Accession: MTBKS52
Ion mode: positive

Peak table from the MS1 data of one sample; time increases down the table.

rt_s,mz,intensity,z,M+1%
410,111.987,2.7e1,-,-
411,112.021,3.0e1,-,-
412,182.983,2.9e1,-,-
414,111.983,2.1e1,-,-
416,186.959,3.5e1,-,-
416,155.001,2.7e1,-,-
416,139.994,1.9e1,-,-
416,130.970,6.2e1,-,-
418,169.981,1.9e1,-,-
418,110.019,2.3e1,-,-
419,113.967,7.9e1,-,-
419,128.955,6.3e1,-,-
420,112.015,2.5e1,-,-
420,115.973,1.8e1,-,-
421,557.168,6.8e1,-,-
422,498.155,2.7e1,-,-
424,839.246,1.9e1,-,-
424,601.332,3.6e1,-,-
425,430.009,4.2e1,-,-
425,715.093,3.2e1,-,-
425,714.076,6.1e1,-,-
426,645.304,2.5e1,-,-
426,910.158,2.1e1,-,-
427,113.969,5.7e1,-,-
428,908.307,2.3e1,-,-
428,295.223,2.6e1,-,-
428,475.350,2.0e1,-,-
429,167.146,2.8e1,-,-
429,681.429,8.6e1,-,-
429,159.120,6.5e1,-,-
429,374.300,5.6e1,-,-
429,706.382,2.6e1,-,-
429,265.215,2.6e1,-,-
429,107.086,2.1e1,-,-
429,117.073,1.7e1,-,-
430,679.452,8.7e1,1,40
430,367.191,7.9e1,-,-
430,603.440,7.6e1,-,-
430,708.385,7.1e1,-,-
430,487.351,7.0e1,-,-
430,177.131,6.4e1,1,16
430,159.117,6.0e1,-,-
430,1092.511,4.7e1,-,-
430,133.105,3.4e1,-,-
430,125.099,2.0e1,-,-
430,647.204,1.7e1,-,-
430,235.173,7.6e1,-,-
430,311.226,7.1e1,-,-
430,135.118,3.1e1,-,-
430,362.141,1.8e1,-,-
433,315.243,3.4e1,-,-
433,297.228,5.7e1,-,-
433,598.334,3.6e1,-,-
434,154.998,2.7e1,-,-
435,661.297,5.1e1,-,-
435,616.299,2.8e1,-,-
437,111.021,8.9e1,-,-
437,331.090,2.8e1,-,-
437,112.964,1.7e1,-,-
437,659.157,4.9e1,-,-
438,115.969,2.8e1,-,-
438,145.938,1.8e1,-,-
441,110.022,2.6e1,-,-
441,331.091,1.8e1,-,-
441,102.093,1.7e1,-,-
441,111.986,2.6e1,-,-
443,115.966,2.1e1,-,-
443,100.510,1.8e1,-,-
444,231.054,2.3e1,-,-
445,127.042,2.0e1,-,-
445,186.962,4.6e1,-,-
445,301.978,2.0e1,-,-
446,112.018,3.9e1,-,-
446,112.963,1.7e1,-,-
448,111.988,2.0e1,-,-
449,467.295,2.3e1,-,-
450,182.990,1.9e1,-,-
451,112.960,1.7e1,-,-
452,283.068,4.7e1,-,-
452,238.069,5.8e1,-,-
452,211.139,3.8e1,-,-
453,111.984,2.2e1,-,-
454,525.148,2.5e1,-,-
455,362.294,5.5e1,-,-
455,388.180,2.5e1,-,-
455,489.361,7.2e1,1,38
455,151.116,3.9e1,-,-
455,880.309,2.5e1,-,-
456,348.280,8.7e1,-,-
456,1097.578,8.2e1,1,91
456,369.208,7.8e1,-,-
456,720.431,7.1e1,-,-
456,135.119,6.9e1,-,-
456,625.483,6.9e1,-,-
456,607.471,6.7e1,-,-
456,376.313,6.3e1,-,-
456,1044.651,5.0e1,-,-
456,481.324,4.5e1,1,39
456,696.401,3.8e1,-,-
456,596.309,3.7e1,-,-
456,384.179,2.5e1,-,-
456,712.409,8.0e1,1,55
456,348.285,6.2e1,-,-
456,133.103,5.8e1,-,-
456,167.146,4.8e1,-,-
456,259.208,3.7e1,-,-
456,150.142,2.9e1,-,-
456,589.460,2.9e1,-,-
456,125.099,2.1e1,-,-
457,389.167,4.3e1,-,-
457,599.196,2.8e1,-,-
457,613.319,2.3e1,-,-
458,102.092,1.7e1,-,-
458,112.020,2.9e1,-,-
458,186.960,2.7e1,-,-
458,154.996,2.6e1,-,-
459,128.955,4.4e1,-,-
460,599.334,3.7e1,-,-
460,601.334,2.8e1,-,-
461,598.328,5.9e1,-,-
461,135.121,7.0e1,-,-
461,488.253,3.8e1,-,-
461,536.163,2.6e1,-,-
462,480.249,8.0e1,-,-
462,452.235,7.8e1,-,-
462,761.310,4.1e1,1,50
462,167.146,3.1e1,-,-
462,1462.746,2.8e1,-,-
462,274.084,2.0e1,-,-
462,750.324,8.0e1,1,37
462,135.118,7.4e1,-,-
462,273.086,7.2e1,-,-
462,121.105,6.3e1,-,-
462,198.164,6.3e1,-,-
462,268.087,5.6e1,-,-
462,237.152,5.1e1,-,-
462,761.319,3.7e1,1,55
462,467.282,3.6e1,-,-
462,123.083,3.4e1,-,-
462,107.091,3.2e1,-,-
462,215.171,3.1e1,-,-
463,133.105,7.6e1,-,-
464,139.989,2.4e1,-,-
465,182.987,1.8e1,-,-
465,110.022,2.3e1,-,-
466,115.966,2.0e1,-,-
467,186.962,4.9e1,-,-
467,115.970,1.8e1,-,-
469,139.993,1.9e1,-,-
469,128.956,5.9e1,-,-
469,182.986,2.8e1,-,-
471,241.888,1.9e1,-,-
471,853.209,1.7e1,-,-
471,130.970,5.9e1,-,-
473,115.967,2.3e1,-,-
475,1461.867,2.0e1,-,-
475,680.291,5.3e1,-,-
475,679.272,4.8e1,-,-
475,603.375,3.3e1,-,-
476,602.363,9.1e1,-,-
476,505.287,7.2e1,-,-
476,680.277,5.9e1,-,-
476,487.291,4.6e1,-,-
476,682.294,4.6e1,-,-
476,641.261,3.9e1,-,-
476,258.237,3.1e1,-,-
476,617.242,2.6e1,-,-
476,738.192,1.8e1,-,-
477,513.294,7.9e1,-,-
477,156.969,1.9e1,-,-
477,1224.594,1.7e1,-,-
477,514.288,2.6e1,-,-
477,643.262,2.0e1,-,-
477,616.378,1.7e1,-,-
478,299.247,8.0e1,-,-
478,636.237,7.2e1,-,-
478,532.304,6.5e1,-,-
478,312.125,3.4e1,-,-
478,605.302,2.5e1,-,-
478,299.243,6.9e1,-,-
478,485.300,5.4e1,-,-
478,565.318,5.0e1,1,48
478,511.274,4.8e1,-,-
478,529.283,4.7e1,-,-
479,113.967,7.4e1,-,-
483,145.935,2.3e1,-,-
483,102.093,2.1e1,-,-
484,301.261,5.1e1,-,-
484,186.958,4.4e1,-,-
484,505.232,1.8e1,-,-
485,154.998,2.5e1,-,-
485,679.280,2.4e1,1,70
485,156.973,1.7e1,-,-
486,139.990,2.0e1,-,-
487,115.964,2.2e1,-,-
488,182.981,2.3e1,-,-
489,149.025,2.2e1,-,-
489,130.969,6.9e1,-,-
491,186.963,4.7e1,-,-
491,169.978,1.8e1,-,-
